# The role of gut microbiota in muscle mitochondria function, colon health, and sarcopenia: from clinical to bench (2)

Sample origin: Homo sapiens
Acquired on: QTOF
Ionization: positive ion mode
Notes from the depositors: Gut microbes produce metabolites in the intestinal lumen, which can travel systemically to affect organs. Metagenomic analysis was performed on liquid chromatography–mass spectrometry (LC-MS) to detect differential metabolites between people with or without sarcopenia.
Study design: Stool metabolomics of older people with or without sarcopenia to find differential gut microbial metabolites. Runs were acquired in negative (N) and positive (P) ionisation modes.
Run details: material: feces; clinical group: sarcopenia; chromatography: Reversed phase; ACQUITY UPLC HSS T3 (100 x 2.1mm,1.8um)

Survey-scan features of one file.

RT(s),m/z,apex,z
464,135.081,2.2e3,-
466,547.327,2.7e3,1
470,370.222,2.0e3,1
474,304.299,3.7e3,1
476,209.153,1.6e3,-
477,415.212,9.5e3,1
477,437.193,6.1e3,1
479,440.277,3.1e3,1
486,415.211,5.1e3,1
486,437.193,3.2e3,1
487,349.198,1.7e3,-
489,341.353,5.8e3,1
489,440.277,5.1e3,1
489,339.251,1.8e3,1
491,359.183,1.3e4,1
491,277.180,9.5e3,1
491,354.228,6.9e3,1
491,375.157,1.8e3,-
492,137.060,6.9e3,1
492,330.337,2.5e4,1
492,701.370,2.3e3,1
494,374.363,7.1e3,1
495,393.261,5.9e3,1
495,353.269,3.7e3,1
497,892.550,4.0e3,1
498,785.593,1.2e5,1
498,807.575,7.7e4,1
498,357.279,1.8e4,1
498,865.531,3.5e3,1
498,415.281,3.0e3,1
498,431.255,2.5e3,1
498,500.261,2.4e3,1
498,823.543,2.4e3,1
498,478.292,1.8e3,1
500,275.200,2.9e3,1
500,370.258,2.0e3,1
500,408.310,2.1e3,1
500,151.075,1.9e3,-
500,413.266,1.6e3,-
501,339.250,1.7e3,1
501,460.333,1.6e3,1
501,420.341,9.0e3,1
502,875.694,4.5e3,1
502,438.351,4.3e3,1
502,419.335,3.8e3,-
502,520.340,5.8e4,1
502,542.322,1.7e4,1
502,558.295,1.9e3,1
514,496.339,2.5e3,1
514,677.371,2.3e3,1
515,325.237,2.6e3,1
515,347.219,2.2e3,1
518,223.169,2.8e4,1
518,319.224,1.7e3,-
521,476.274,2.9e3,1
521,454.293,9.6e3,1
522,297.242,1.7e3,-
525,368.243,2.7e3,1
526,506.404,1.8e3,1
526,496.340,6.3e4,1
526,518.322,1.4e4,1
527,411.359,1.9e3,1
533,398.254,5.6e4,1
533,403.209,1.7e4,1
533,321.206,4.7e3,1
533,261.185,2.9e3,1
533,137.060,3.8e3,1
533,419.182,1.9e3,1
538,455.352,2.9e3,1
541,367.284,9.4e3,1
541,389.266,5.6e3,1
542,472.342,5.3e3,1
544,544.337,2.6e3,1
545,522.355,9.5e3,1
545,393.261,3.5e3,-
549,227.126,5.0e3,-
553,501.354,1.9e3,1
554,358.368,1.8e3,1
556,326.378,1.7e3,1
561,510.355,2.2e3,1
567,335.258,2.3e3,1
567,353.269,6.0e3,1
567,375.251,5.4e3,1
571,412.270,4.6e4,1
571,417.225,1.5e4,1
571,335.222,3.0e3,1
571,151.075,2.7e3,-
571,275.200,2.4e3,1
571,177.091,1.8e3,-
574,185.115,3.0e3,-
575,338.316,4.1e3,1
578,395.277,1.8e4,1
578,355.284,3.7e3,1
585,399.287,2.7e3,1
585,359.294,1.8e3,-
585,515.319,5.4e3,1
589,345.237,1.7e3,-
590,429.319,2.7e3,1
591,323.256,2.3e3,1
591,283.263,6.4e3,1
